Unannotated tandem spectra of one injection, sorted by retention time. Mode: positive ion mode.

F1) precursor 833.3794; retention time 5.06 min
[83.050,9.1]; [89.060,2.0]; [101.060,6.5]; [111.044,43.0]; [112.048,2.8]; [123.081,4.0]; [127.075,3.6]; [129.055,16.7]; [147.065,3.6]; [147.080,2.6]; [155.070,100.0]; [156.073,8.5]; [173.081,40.4]; [174.084,3.7]; [175.075,4.3]; [185.080,3.5]; [199.096,4.2]; [217.107,33.1]; [218.110,4.0]; [229.107,12.6]; [261.133,2.7]; [345.154,2.9]; [371.170,1.9]; [389.180,7.5]; [433.206,10.4]; [434.210,2.8]; [649.305,3.4]; [833.377,33.7].

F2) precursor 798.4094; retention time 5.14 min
[83.050,5.7]; [89.060,3.4]; [101.060,2.5]; [103.076,2.0]; [109.066,2.0]; [111.044,13.5]; [127.075,3.6]; [129.055,3.7]; [137.060,5.2]; [155.070,100.0]; [156.074,9.7]; [173.081,31.9]; [174.084,3.0]; [181.089,1.9]; [199.096,4.0]; [217.107,27.7]; [218.111,3.1]; [261.133,13.1]; [262.136,2.2]; [389.180,6.9]; [433.207,14.9]; [434.211,3.9]; [477.233,4.7]; [605.279,3.2]; [649.307,8.1]; [650.307,3.2]; [693.332,13.0]; [694.334,5.0].

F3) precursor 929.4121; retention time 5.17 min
[83.050,6.6]; [89.060,3.3]; [101.060,2.5]; [107.070,4.0]; [111.044,19.0]; [127.075,4.0]; [129.055,4.1]; [155.070,100.0]; [156.073,8.3]; [173.081,29.1]; [174.084,2.3]; [175.050,2.6]; [199.096,3.4]; [201.065,2.3]; [217.107,34.8]; [218.110,3.7]; [219.076,39.9]; [220.079,5.1]; [261.133,6.7]; [263.102,4.0]; [281.113,5.5]; [325.139,3.7]; [389.180,5.6]; [433.206,14.0]; [434.210,3.2]; [435.174,3.8]; [649.306,5.3]; [650.309,2.4].

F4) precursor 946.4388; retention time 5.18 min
[83.050,6.1]; [89.060,3.2]; [107.070,4.4]; [111.044,18.4]; [127.075,4.1]; [129.055,5.4]; [155.070,100.0]; [156.073,9.2]; [173.081,29.7]; [174.084,2.8]; [199.096,3.3]; [201.066,2.9]; [217.107,40.8]; [218.110,4.4]; [219.076,46.5]; [220.079,5.3]; [261.133,8.8]; [263.102,4.2]; [281.113,7.0]; [325.139,4.2]; [389.180,5.6]; [433.206,18.7]; [434.209,4.4]; [435.174,4.8]; [649.305,7.9]; [650.309,3.1]; [929.412,4.8]; [930.415,2.9].

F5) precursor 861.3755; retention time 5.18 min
[83.050,5.9]; [89.060,4.8]; [107.070,7.3]; [111.044,25.4]; [149.071,39.4]; [155.070,100.0]; [156.073,8.4]; [173.081,28.2]; [175.050,7.7]; [175.086,9.5]; [193.097,31.3]; [213.102,7.9]; [215.118,5.3]; [217.107,35.8]; [219.076,44.9]; [220.079,5.5]; [231.112,8.7]; [241.097,7.1]; [259.107,34.9]; [260.111,5.5]; [261.133,6.5]; [281.113,5.2]; [303.133,7.1]; [323.113,7.9]; [365.170,23.2]; [366.173,4.8]; [433.206,13.1]; [861.374,4.9].

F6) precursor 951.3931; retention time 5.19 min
[111.045,0.9]; [155.070,3.2]; [156.076,0.9]; [173.083,1.1]; [217.111,1.1]; [219.079,0.9]; [907.397,1.7]; [951.393,100.0].

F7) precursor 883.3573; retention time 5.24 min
[83.050,3.0]; [89.061,2.0]; [107.071,1.1]; [111.044,9.0]; [113.061,1.0]; [127.077,1.8]; [129.056,2.4]; [149.073,2.7]; [155.070,54.2]; [173.081,19.4]; [193.100,1.0]; [199.100,2.1]; [217.107,20.7]; [219.076,17.7]; [237.091,1.0]; [261.132,4.3]; [263.106,1.9]; [281.118,2.5]; [325.144,1.7]; [389.181,7.1]; [433.206,7.6]; [435.185,2.1]; [558.223,1.5]; [605.281,3.0]; [649.322,2.0]; [709.322,1.7]; [735.312,2.2]; [883.357,100.0].

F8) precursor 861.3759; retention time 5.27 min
[83.050,6.4]; [107.072,7.7]; [111.044,23.8]; [129.055,6.4]; [149.071,39.2]; [155.070,100.0]; [156.076,8.2]; [173.081,31.0]; [175.050,8.4]; [175.087,9.1]; [193.097,31.3]; [213.102,10.3]; [215.118,5.5]; [217.107,41.2]; [219.076,41.0]; [220.079,5.8]; [231.113,7.4]; [241.097,6.1]; [259.107,38.2]; [261.133,9.1]; [281.113,6.3]; [303.133,7.2]; [323.113,13.2]; [365.170,27.5]; [366.173,5.4]; [433.206,19.3]; [581.270,5.4]; [861.373,6.7].

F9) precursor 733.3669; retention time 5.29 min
[83.050,8.5]; [89.060,3.1]; [101.060,4.0]; [102.092,6.8]; [111.044,26.6]; [121.103,6.4]; [127.077,4.3]; [129.055,6.2]; [149.096,22.8]; [155.070,100.0]; [156.076,9.2]; [173.081,30.5]; [174.084,3.3]; [177.091,5.4]; [217.107,29.0]; [218.110,3.6]; [221.117,3.1]; [239.132,7.2]; [251.080,9.2]; [261.137,5.0]; [273.065,5.2]; [289.037,3.7]; [301.165,3.8]; [361.121,3.2]; [389.180,3.8]; [433.207,4.8]; [689.339,3.3]; [733.377,14.9].

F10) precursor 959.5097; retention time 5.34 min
[83.050,5.0]; [89.060,6.5]; [101.060,6.3]; [111.044,19.1]; [123.081,27.1]; [129.055,10.6]; [149.071,16.2]; [155.070,76.2]; [156.073,7.4]; [173.081,50.5]; [174.084,4.9]; [183.101,3.7]; [199.096,3.4]; [217.107,27.1]; [218.110,3.6]; [227.128,5.6]; [245.138,3.6]; [261.133,3.7]; [268.263,100.0]; [269.267,18.6]; [271.144,13.4]; [327.206,11.5]; [345.153,3.9]; [371.326,7.8]; [389.180,7.6]; [433.206,4.5]; [633.311,26.3]; [634.314,9.2].

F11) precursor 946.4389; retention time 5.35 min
[83.050,6.0]; [89.060,3.5]; [107.071,4.5]; [111.044,19.1]; [127.075,3.4]; [129.055,3.6]; [155.070,100.0]; [156.074,8.7]; [173.081,30.4]; [174.084,2.5]; [199.096,3.6]; [217.107,39.8]; [218.110,4.0]; [219.076,48.3]; [220.080,6.0]; [261.133,9.3]; [263.102,3.8]; [281.113,9.0]; [325.139,6.5]; [389.180,5.8]; [433.206,21.6]; [434.209,4.9]; [435.174,5.9]; [484.183,5.4]; [649.306,9.1]; [650.310,3.5]; [929.411,4.7]; [930.417,3.0].

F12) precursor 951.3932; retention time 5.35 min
[149.073,0.6]; [155.070,1.8]; [156.076,0.6]; [173.083,0.7]; [217.111,0.7]; [219.076,1.0]; [486.182,1.1]; [759.355,0.5]; [777.369,0.7]; [907.407,1.8]; [908.411,1.0]; [951.393,100.0].

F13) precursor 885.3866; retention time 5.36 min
[83.050,6.4]; [89.060,2.8]; [101.060,2.6]; [107.071,2.7]; [111.044,17.8]; [127.075,4.6]; [129.055,4.0]; [155.070,100.0]; [156.073,8.5]; [173.081,34.2]; [174.084,2.9]; [199.096,3.3]; [217.107,35.4]; [218.110,4.0]; [219.076,46.1]; [220.079,5.3]; [237.087,3.7]; [261.133,9.5]; [263.102,4.5]; [281.113,6.2]; [325.139,6.5]; [345.154,2.4]; [347.160,2.4]; [389.180,11.5]; [433.206,11.0]; [435.175,5.8]; [605.279,4.7]; [885.384,2.9].

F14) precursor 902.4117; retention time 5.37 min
[83.050,6.0]; [107.071,3.3]; [111.044,17.6]; [127.075,4.0]; [129.055,4.3]; [155.070,100.0]; [156.073,8.7]; [173.081,36.3]; [174.084,3.2]; [199.096,3.4]; [217.107,38.4]; [218.110,4.4]; [219.076,50.2]; [220.079,6.0]; [237.087,4.3]; [261.133,11.8]; [263.102,5.4]; [281.113,6.8]; [325.139,6.8]; [389.180,13.3]; [433.206,13.6]; [434.210,3.3]; [435.175,7.3]; [477.232,3.0]; [605.280,6.4]; [649.306,2.7]; [885.384,5.9]; [886.387,3.8].

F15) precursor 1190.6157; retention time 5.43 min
[81.070,2.0]; [83.050,6.9]; [87.045,1.4]; [89.024,1.7]; [89.060,11.4]; [101.060,2.5]; [109.065,3.6]; [111.044,17.0]; [113.060,2.1]; [127.075,4.8]; [129.055,5.0]; [133.086,5.5]; [137.060,6.7]; [155.070,100.0]; [156.073,8.0]; [173.081,32.5]; [174.084,2.9]; [181.086,3.9]; [199.096,5.6]; [217.107,23.0]; [218.110,2.4]; [261.133,8.0]; [305.159,1.5]; [345.154,1.7]; [389.180,5.6]; [433.206,5.6]; [477.232,2.1]; [649.306,1.7].

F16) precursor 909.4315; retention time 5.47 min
[83.050,6.8]; [83.086,1.5]; [89.024,1.2]; [89.060,1.1]; [101.060,2.5]; [111.044,17.5]; [113.060,2.1]; [127.075,4.5]; [129.055,3.7]; [137.060,2.4]; [155.070,100.0]; [156.073,8.2]; [173.081,24.5]; [174.084,2.0]; [199.096,3.1]; [201.112,1.6]; [217.107,22.5]; [218.110,2.5]; [261.133,5.2]; [345.154,1.8]; [389.180,5.6]; [433.206,7.3]; [434.210,1.4]; [477.232,1.7]; [649.306,1.7]; [821.381,1.0]; [865.405,2.6]; [909.431,2.8].

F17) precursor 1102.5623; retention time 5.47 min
[81.070,1.5]; [83.050,7.0]; [83.086,1.4]; [89.024,1.6]; [89.060,8.5]; [101.060,2.5]; [109.065,2.7]; [111.044,16.7]; [113.060,2.0]; [127.075,4.5]; [129.055,4.6]; [133.086,3.5]; [137.060,5.2]; [155.070,100.0]; [156.073,8.1]; [173.081,31.8]; [174.084,2.4]; [181.086,2.5]; [199.096,4.9]; [217.107,23.1]; [218.110,2.3]; [261.133,6.8]; [305.158,1.3]; [345.154,1.6]; [389.180,5.4]; [433.206,5.3]; [477.232,1.7]; [649.305,1.5].

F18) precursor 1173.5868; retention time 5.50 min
[81.071,2.1]; [83.050,7.3]; [83.087,1.7]; [87.045,2.0]; [89.025,1.9]; [89.061,12.7]; [101.061,2.3]; [109.066,3.4]; [111.044,16.6]; [113.060,3.0]; [127.076,6.0]; [129.056,5.0]; [133.086,5.5]; [137.060,7.2]; [155.070,100.0]; [156.073,6.2]; [173.081,30.3]; [174.086,1.8]; [181.089,2.8]; [199.099,5.1]; [217.107,23.3]; [218.113,2.6]; [261.133,9.6]; [305.162,1.5]; [345.160,2.3]; [389.180,6.6]; [433.206,6.2]; [477.245,1.9].

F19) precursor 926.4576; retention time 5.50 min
[83.050,6.0]; [83.086,1.5]; [89.060,1.3]; [101.060,2.2]; [111.044,16.6]; [113.060,2.0]; [127.075,3.8]; [129.055,4.0]; [137.060,2.3]; [155.070,100.0]; [156.073,9.1]; [173.081,25.2]; [174.084,2.1]; [199.096,3.0]; [217.107,23.7]; [218.110,2.5]; [261.133,5.4]; [345.154,1.8]; [389.180,4.8]; [433.206,6.4]; [434.210,1.6]; [477.233,1.8]; [649.305,1.4]; [821.377,1.2]; [865.404,3.1]; [866.407,2.1]; [909.431,8.1]; [910.435,4.7].

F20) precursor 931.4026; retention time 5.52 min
[83.050,0.5]; [89.061,0.8]; [103.077,0.5]; [111.046,2.7]; [129.056,1.1]; [155.070,15.4]; [156.074,2.9]; [173.081,4.8]; [174.087,1.1]; [217.110,4.5]; [218.113,1.0]; [219.076,3.1]; [220.083,1.0]; [261.137,0.9]; [433.215,1.3]; [434.215,0.9]; [452.188,1.1]; [931.413,100.0].

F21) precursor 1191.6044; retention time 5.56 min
[83.050,5.7]; [89.061,1.7]; [101.061,1.8]; [111.044,15.6]; [113.061,1.8]; [123.081,25.5]; [127.075,3.9]; [129.055,4.0]; [137.061,1.9]; [149.071,11.2]; [155.070,100.0]; [156.074,8.4]; [173.081,24.8]; [174.087,1.8]; [199.097,3.0]; [217.107,24.0]; [218.110,2.3]; [261.133,2.7]; [268.267,1.8]; [271.144,12.8]; [327.206,7.1]; [345.154,2.1]; [389.181,5.3]; [433.207,7.4]; [434.218,1.7]; [821.380,3.9]; [865.405,17.7]; [866.409,9.2].

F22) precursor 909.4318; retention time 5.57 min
[83.050,6.8]; [83.086,2.0]; [89.025,1.3]; [89.060,1.7]; [101.060,2.7]; [111.044,17.2]; [112.049,1.3]; [113.060,2.1]; [127.075,4.8]; [129.055,4.4]; [137.060,2.5]; [155.070,100.0]; [156.073,8.5]; [173.081,24.6]; [174.084,2.1]; [199.096,4.3]; [217.107,24.3]; [218.110,2.6]; [261.133,6.0]; [345.154,1.7]; [389.180,5.2]; [401.180,1.4]; [433.206,7.6]; [434.210,2.1]; [477.235,1.5]; [649.311,1.9]; [865.405,3.5]; [909.431,2.8].

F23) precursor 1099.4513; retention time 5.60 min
[83.050,4.7]; [89.060,1.1]; [101.060,1.0]; [111.044,14.4]; [113.061,1.6]; [127.077,1.7]; [129.056,3.9]; [155.070,75.7]; [173.081,21.8]; [175.052,2.4]; [184.077,1.1]; [193.099,1.2]; [217.107,22.2]; [219.076,23.8]; [261.137,1.7]; [263.105,1.6]; [281.117,2.2]; [325.140,1.5]; [389.141,1.3]; [389.181,8.0]; [433.209,8.5]; [435.183,2.0]; [605.289,1.9]; [649.317,2.0]; [856.064,1.3]; [925.426,1.9]; [1099.456,100.0].

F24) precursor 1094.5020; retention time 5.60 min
[83.050,6.0]; [107.071,4.7]; [111.044,21.9]; [129.055,5.0]; [149.071,29.7]; [155.070,100.0]; [156.076,7.1]; [173.081,24.5]; [175.050,4.7]; [175.087,6.3]; [193.097,24.8]; [213.102,6.7]; [217.107,33.4]; [219.076,34.6]; [231.113,7.8]; [241.097,7.0]; [259.107,34.6]; [260.111,4.9]; [261.133,6.1]; [303.133,7.7]; [323.119,5.4]; [347.161,4.3]; [365.170,18.8]; [366.174,3.9]; [389.182,4.3]; [433.207,10.1]; [581.271,4.0]; [1077.472,4.7].

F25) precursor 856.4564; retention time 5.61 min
[83.050,5.1]; [85.065,3.9]; [89.060,2.4]; [101.060,1.8]; [111.044,15.4]; [127.076,3.3]; [129.055,3.8]; [129.091,61.8]; [130.094,4.6]; [155.070,100.0]; [156.074,8.5]; [173.081,25.2]; [174.084,1.9]; [191.127,3.4]; [199.097,3.8]; [217.107,40.3]; [218.110,5.0]; [261.133,10.0]; [345.190,10.1]; [346.194,1.9]; [389.180,6.5]; [433.206,32.8]; [434.210,7.3]; [477.233,2.8]; [561.291,3.9]; [605.283,1.9]; [649.306,10.9]; [650.310,3.6].

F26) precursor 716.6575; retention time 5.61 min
[83.050,12.6]; [89.060,22.1]; [101.061,3.7]; [103.076,24.0]; [111.044,26.8]; [113.061,4.6]; [127.077,7.6]; [129.056,9.1]; [133.088,7.3]; [147.103,3.0]; [149.071,21.1]; [155.070,100.0]; [156.076,14.9]; [173.081,33.2]; [175.089,7.4]; [193.097,10.2]; [208.105,5.9]; [217.107,26.0]; [218.113,3.0]; [219.077,19.0]; [251.082,3.0]; [259.110,4.7]; [261.137,7.0]; [268.983,6.0]; [270.320,8.3]; [344.982,6.5]; [389.187,5.9]; [433.213,7.1].

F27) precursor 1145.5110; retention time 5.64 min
[83.050,6.6]; [89.060,2.4]; [101.060,2.9]; [107.071,2.3]; [111.044,18.7]; [113.060,2.4]; [127.075,4.4]; [129.055,5.3]; [155.070,100.0]; [156.073,7.7]; [173.081,27.2]; [174.084,2.1]; [175.050,2.1]; [199.096,3.6]; [201.066,2.1]; [217.107,30.3]; [218.110,3.0]; [219.076,33.3]; [220.080,3.9]; [261.133,5.6]; [263.102,3.4]; [281.113,3.9]; [325.139,3.3]; [389.180,5.5]; [433.206,11.9]; [434.209,2.4]; [435.174,3.7]; [649.306,4.6].

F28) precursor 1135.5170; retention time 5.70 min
[103.076,1.3]; [111.045,1.8]; [155.072,10.1]; [173.083,4.2]; [217.110,2.2]; [226.803,1.1]; [242.084,1.2]; [270.315,53.6]; [271.282,1.1]; [271.292,1.9]; [271.319,13.8]; [312.999,1.4]; [335.226,1.3]; [347.805,1.2]; [551.744,1.5]; [643.937,1.5]; [738.244,1.3]; [1063.797,1.5]; [1117.029,1.3]; [1135.512,100.0].

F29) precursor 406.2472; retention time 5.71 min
[83.050,4.9]; [83.086,1.8]; [85.065,4.7]; [111.044,6.4]; [113.060,1.4]; [127.076,4.2]; [129.055,1.5]; [129.091,50.8]; [130.094,4.7]; [155.070,100.0]; [156.073,9.5]; [173.081,8.3]; [191.127,1.1]; [199.096,1.3]; [217.107,11.6]; [218.110,1.5]; [261.133,1.5]; [301.164,4.1]; [345.158,1.8]; [345.190,42.6]; [346.194,9.8]; [389.180,17.8]; [390.183,4.4].

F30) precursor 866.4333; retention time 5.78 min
[83.050,6.6]; [83.086,1.3]; [101.060,4.0]; [111.044,23.0]; [112.048,1.6]; [113.060,1.9]; [127.075,4.2]; [129.055,6.7]; [155.070,100.0]; [156.073,10.3]; [173.081,40.1]; [174.084,3.8]; [183.101,1.9]; [199.096,2.8]; [217.107,27.1]; [218.110,3.3]; [227.127,3.5]; [245.138,1.7]; [261.133,2.8]; [345.154,3.2]; [389.180,8.6]; [390.183,1.8]; [433.206,5.4]; [434.209,1.7]; [605.281,1.2]; [805.383,1.2]; [849.410,10.4]; [850.414,5.9].

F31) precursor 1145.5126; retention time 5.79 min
[83.050,6.6]; [89.060,2.1]; [101.060,2.3]; [107.070,2.5]; [111.044,18.7]; [113.060,2.2]; [127.075,4.4]; [129.055,4.1]; [155.070,100.0]; [156.073,7.8]; [173.081,26.9]; [174.084,1.9]; [175.050,2.0]; [199.096,3.3]; [217.107,30.9]; [218.110,2.9]; [219.076,38.4]; [220.079,3.8]; [261.133,6.6]; [263.102,3.6]; [281.113,4.6]; [325.139,5.7]; [347.160,2.1]; [389.180,5.2]; [433.206,11.5]; [434.210,2.3]; [435.175,4.0]; [649.306,4.9].

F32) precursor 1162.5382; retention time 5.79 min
[83.050,6.1]; [89.060,2.3]; [101.060,2.0]; [107.070,3.1]; [111.044,17.9]; [113.060,2.0]; [127.075,3.9]; [129.055,4.4]; [155.070,100.0]; [156.073,8.2]; [173.081,26.9]; [174.084,2.0]; [199.096,3.3]; [217.107,32.2]; [218.110,3.1]; [219.076,40.2]; [220.079,4.2]; [261.133,7.0]; [263.102,4.0]; [281.113,5.2]; [325.139,5.1]; [347.159,2.4]; [389.180,4.9]; [433.206,12.4]; [434.210,2.7]; [435.174,4.0]; [649.306,5.8]; [865.404,2.0].

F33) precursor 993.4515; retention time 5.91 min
[83.050,7.8]; [83.086,1.5]; [85.065,1.1]; [89.024,1.4]; [101.060,2.8]; [111.044,17.9]; [113.060,2.2]; [127.075,4.8]; [129.055,4.9]; [137.060,1.3]; [155.070,100.0]; [156.073,8.5]; [173.081,42.2]; [174.084,3.3]; [199.096,3.0]; [217.107,27.0]; [218.110,2.9]; [261.133,2.2]; [345.154,4.0]; [389.180,10.7]; [390.183,2.2]; [433.206,4.0]; [434.210,1.1]; [561.253,1.4]; [605.280,2.9]; [606.283,1.1]; [993.448,2.0].

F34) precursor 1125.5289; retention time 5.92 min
[83.050,7.2]; [83.086,1.4]; [89.024,1.2]; [89.060,1.1]; [101.060,1.9]; [109.065,1.1]; [111.044,16.1]; [113.060,2.5]; [127.075,4.7]; [129.055,4.1]; [137.060,2.2]; [155.070,100.0]; [156.073,8.0]; [173.081,24.1]; [174.084,1.9]; [175.075,1.0]; [199.096,3.2]; [217.107,20.8]; [218.110,2.1]; [261.133,4.4]; [345.154,1.5]; [389.180,3.9]; [433.206,4.5]; [477.233,1.1]; [649.304,1.4].

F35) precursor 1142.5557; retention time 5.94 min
[83.050,7.0]; [83.086,1.5]; [89.024,1.0]; [101.060,2.0]; [111.044,17.1]; [113.060,2.0]; [127.075,4.6]; [129.055,4.2]; [137.059,2.3]; [155.070,100.0]; [156.073,7.5]; [173.081,24.0]; [174.084,2.2]; [175.075,1.1]; [199.096,3.7]; [217.107,22.5]; [218.110,1.8]; [261.133,4.6]; [345.153,1.6]; [389.180,4.9]; [433.206,5.6]; [434.209,1.1]; [477.233,1.6]; [605.279,1.3]; [649.305,2.1]; [1125.532,2.4]; [1126.536,1.6].

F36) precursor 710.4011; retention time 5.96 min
[87.045,5.1]; [89.060,9.3]; [103.076,100.0]; [104.079,5.2]; [111.044,6.6]; [115.076,2.8]; [117.091,3.6]; [133.086,5.4]; [147.047,7.1]; [147.101,28.3]; [155.070,28.4]; [169.035,7.2]; [173.081,9.2]; [183.050,5.7]; [191.076,2.8]; [195.050,31.8]; [196.051,4.6]; [208.102,4.0]; [217.107,9.4]; [221.066,10.0]; [223.063,4.1]; [225.043,11.5]; [226.044,2.4]; [237.083,4.7]; [255.090,2.5]; [261.133,2.8]; [265.092,4.4]; [389.180,2.7].

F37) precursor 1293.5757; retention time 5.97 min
[83.050,8.0]; [107.072,4.1]; [111.044,22.6]; [127.075,3.9]; [129.055,5.6]; [149.071,27.5]; [155.070,100.0]; [156.073,8.0]; [173.081,27.7]; [175.050,6.7]; [175.087,6.9]; [193.097,22.9]; [199.096,4.5]; [213.102,7.0]; [215.118,4.6]; [217.107,31.8]; [219.076,30.8]; [231.113,7.3]; [241.097,7.2]; [259.107,34.9]; [260.111,4.9]; [261.133,6.6]; [285.128,3.6]; [303.133,7.9]; [323.113,7.2]; [365.170,16.7]; [367.139,3.8]; [433.206,9.2].

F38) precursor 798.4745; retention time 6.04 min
[87.045,4.4]; [89.060,50.6]; [103.076,91.9]; [104.079,5.3]; [111.044,4.8]; [117.091,3.1]; [123.081,10.2]; [133.086,40.9]; [134.089,2.7]; [147.101,37.5]; [148.105,2.9]; [155.070,19.1]; [173.081,7.2]; [177.112,12.5]; [217.107,6.4]; [219.076,22.2]; [220.080,2.9]; [221.138,2.2]; [296.294,7.5]; [297.123,2.4]; [297.298,2.5]; [341.149,3.0]; [397.212,100.0]; [398.215,28.8]; [399.218,2.5]; [429.269,20.7]; [430.272,4.9]; [441.238,7.3].

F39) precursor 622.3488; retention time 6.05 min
[89.060,7.8]; [95.016,4.3]; [103.076,100.0]; [104.079,5.9]; [111.044,7.7]; [133.086,4.4]; [147.047,8.8]; [147.101,27.1]; [155.070,31.6]; [159.101,2.7]; [169.034,4.7]; [173.081,11.9]; [183.050,5.9]; [191.073,4.3]; [195.050,20.1]; [208.102,3.4]; [217.107,13.2]; [221.066,6.3]; [223.063,3.2]; [225.043,7.5]; [237.079,10.5]; [238.080,2.9]; [249.079,2.9]; [255.089,4.5]; [265.091,2.9]; [285.010,2.7]; [605.280,7.7]; [606.283,3.4].

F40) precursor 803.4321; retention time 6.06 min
[83.050,4.6]; [89.061,6.4]; [101.061,2.4]; [103.076,23.7]; [111.044,11.5]; [127.077,2.0]; [129.055,3.8]; [133.086,3.2]; [147.102,5.4]; [149.073,2.8]; [155.070,46.6]; [156.074,3.9]; [173.081,15.6]; [199.099,2.0]; [208.105,2.3]; [217.107,13.2]; [219.077,4.3]; [261.134,3.3]; [268.983,2.1]; [283.000,2.4]; [344.982,3.2]; [389.188,2.5]; [433.251,5.3]; [451.251,16.1]; [452.256,3.5]; [625.294,11.7]; [626.297,5.3]; [803.429,100.0].

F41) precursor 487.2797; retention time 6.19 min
[83.086,4.6]; [89.060,2.9]; [95.086,1.4]; [103.076,8.0]; [117.091,1.6]; [121.065,1.8]; [123.081,100.0]; [124.084,9.7]; [133.086,1.5]; [147.101,1.5]; [149.071,1.8]; [155.070,2.5]; [163.112,1.8]; [175.050,11.7]; [176.054,1.4]; [193.061,56.6]; [194.064,6.2]; [233.091,1.4]; [297.123,12.7]; [298.127,3.3]; [315.133,31.7]; [316.137,6.4]; [355.164,1.6]; [371.196,4.6]; [411.227,26.3]; [412.231,9.2]; [447.346,2.1]; [453.274,1.9].

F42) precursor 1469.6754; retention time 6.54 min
[83.050,7.7]; [83.086,1.4]; [89.024,1.2]; [99.044,1.3]; [101.060,1.9]; [111.044,17.1]; [113.060,2.9]; [127.075,4.7]; [129.055,4.8]; [137.060,1.5]; [155.070,100.0]; [156.074,6.6]; [173.081,23.6]; [174.084,1.6]; [175.075,1.2]; [199.096,3.3]; [217.107,21.3]; [218.114,1.9]; [261.133,2.2]; [345.154,1.8]; [389.180,4.8]; [433.206,4.7]; [605.281,1.1]; [649.302,1.6].

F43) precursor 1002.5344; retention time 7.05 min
[87.045,3.0]; [89.060,9.7]; [95.016,3.6]; [103.076,91.4]; [104.079,4.9]; [107.053,2.3]; [111.044,3.6]; [117.091,2.5]; [133.068,3.0]; [133.086,5.5]; [147.047,6.6]; [147.101,19.2]; [155.070,12.9]; [173.081,3.1]; [217.107,2.6]; [268.978,6.5]; [283.030,24.4]; [284.030,5.9]; [285.009,28.0]; [285.044,3.2]; [286.010,7.2]; [297.046,100.0]; [298.046,25.3]; [299.043,8.0]; [301.041,5.2]; [303.019,5.5]; [309.045,4.9]; [341.072,4.2].

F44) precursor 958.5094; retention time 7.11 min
[87.045,2.8]; [89.060,8.9]; [95.016,3.0]; [103.076,85.7]; [104.079,3.9]; [107.053,2.6]; [111.044,4.6]; [133.068,3.5]; [133.086,5.1]; [147.047,5.2]; [147.101,18.0]; [155.070,18.6]; [173.081,4.8]; [217.107,4.6]; [268.978,5.8]; [283.030,21.3]; [284.030,5.8]; [285.009,26.4]; [285.044,3.3]; [286.010,7.1]; [297.046,100.0]; [298.046,26.8]; [299.044,7.4]; [301.041,5.6]; [303.019,5.0]; [309.045,5.2]; [341.071,3.6]; [447.345,2.5].

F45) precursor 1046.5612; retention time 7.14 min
[87.044,3.8]; [89.060,11.5]; [95.016,6.0]; [103.076,100.0]; [104.079,5.0]; [111.044,5.0]; [117.091,2.8]; [133.086,5.5]; [147.047,8.0]; [147.101,20.6]; [155.070,21.3]; [173.081,6.3]; [191.073,3.3]; [193.097,2.9]; [217.107,4.5]; [268.978,7.4]; [283.030,23.3]; [284.030,6.1]; [285.009,31.9]; [285.044,3.5]; [286.010,7.1]; [297.046,89.6]; [298.046,23.5]; [299.043,6.1]; [301.041,6.2]; [303.018,5.9]; [309.045,5.4]; [341.072,4.2].

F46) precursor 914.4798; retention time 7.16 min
[87.044,2.1]; [89.060,7.2]; [95.016,3.0]; [103.076,80.0]; [104.079,4.2]; [107.053,2.3]; [111.044,4.7]; [133.068,2.5]; [133.086,3.7]; [147.047,4.7]; [147.101,16.6]; [155.070,16.6]; [173.081,4.3]; [217.107,4.0]; [268.978,5.1]; [283.030,19.8]; [284.030,5.2]; [285.009,23.5]; [285.045,4.1]; [286.010,5.7]; [287.009,2.0]; [297.046,100.0]; [298.046,25.9]; [299.043,7.9]; [301.040,5.3]; [303.019,4.3]; [309.045,4.1]; [341.072,4.7].

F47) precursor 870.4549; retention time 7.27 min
[87.045,2.6]; [89.060,8.9]; [103.076,70.7]; [104.079,3.5]; [107.053,2.9]; [111.044,2.3]; [133.068,4.7]; [133.086,5.4]; [147.047,4.3]; [147.101,13.0]; [155.070,7.9]; [193.097,3.8]; [217.107,2.3]; [268.978,4.6]; [283.030,20.2]; [284.031,5.1]; [285.009,21.4]; [285.045,4.2]; [286.010,5.5]; [297.046,100.0]; [298.046,27.0]; [299.043,7.6]; [301.041,4.4]; [303.019,3.6]; [309.045,5.2]; [311.060,2.1]; [341.072,2.3]; [447.347,2.3].

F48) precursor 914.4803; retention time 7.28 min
[87.045,2.8]; [89.060,9.6]; [95.016,3.6]; [103.076,87.0]; [104.079,3.4]; [107.053,2.6]; [111.044,2.2]; [133.068,2.9]; [133.086,5.8]; [147.047,5.1]; [147.101,16.9]; [155.070,7.9]; [193.097,2.9]; [268.978,5.4]; [281.247,2.9]; [283.030,20.3]; [284.030,5.8]; [285.009,23.3]; [285.045,3.8]; [286.010,5.4]; [297.046,100.0]; [298.046,28.3]; [299.043,7.5]; [301.040,6.1]; [303.019,4.6]; [309.045,5.0]; [341.072,4.3]; [447.348,2.4].

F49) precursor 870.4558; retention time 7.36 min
[83.050,4.2]; [89.060,9.6]; [95.016,3.4]; [103.076,89.0]; [104.079,4.9]; [111.044,10.8]; [133.086,5.0]; [147.047,4.5]; [147.101,18.0]; [155.070,54.6]; [156.074,4.6]; [173.081,13.8]; [208.101,5.3]; [217.107,13.5]; [268.978,3.8]; [283.030,17.9]; [284.031,5.2]; [285.009,19.0]; [285.044,3.7]; [286.009,5.2]; [297.046,100.0]; [298.046,26.5]; [299.043,8.1]; [301.040,5.8]; [303.019,3.8]; [309.046,4.5]; [341.071,4.6]; [433.206,5.0].

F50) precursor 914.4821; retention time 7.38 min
[87.045,4.0]; [89.060,14.8]; [95.016,5.8]; [103.076,100.0]; [104.079,5.1]; [111.044,2.7]; [117.091,2.5]; [133.086,6.9]; [145.068,2.8]; [147.047,8.1]; [147.101,20.6]; [155.070,10.6]; [193.097,4.6]; [217.107,3.2]; [268.978,4.3]; [283.030,17.8]; [284.030,5.3]; [285.009,20.2]; [285.045,3.7]; [286.010,4.9]; [297.046,90.1]; [298.046,25.4]; [299.044,6.9]; [301.040,6.3]; [303.019,3.6]; [309.044,3.8]; [341.072,4.0]; [447.347,2.7].

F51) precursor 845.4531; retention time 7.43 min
[87.045,1.2]; [89.061,4.2]; [91.058,1.2]; [95.016,1.1]; [103.076,17.6]; [104.080,1.2]; [111.044,1.1]; [117.093,0.6]; [133.086,2.2]; [147.047,1.7]; [147.101,3.8]; [149.073,0.7]; [155.070,4.9]; [173.081,1.6]; [177.114,0.6]; [191.076,0.7]; [217.108,1.2]; [219.080,0.9]; [281.247,3.3]; [282.251,1.2]; [285.014,0.6]; [344.983,1.0]; [359.027,1.1]; [415.045,0.6]; [447.356,0.7]; [845.453,100.0].

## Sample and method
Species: Homo sapiens
MS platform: Q Exactive
Study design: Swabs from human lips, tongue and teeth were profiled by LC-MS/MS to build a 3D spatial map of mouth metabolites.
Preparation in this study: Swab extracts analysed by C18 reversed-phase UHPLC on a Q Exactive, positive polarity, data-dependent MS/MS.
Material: mouth swab
Method: C18 RP-UHPLC, Q Exactive, positive mode
Project: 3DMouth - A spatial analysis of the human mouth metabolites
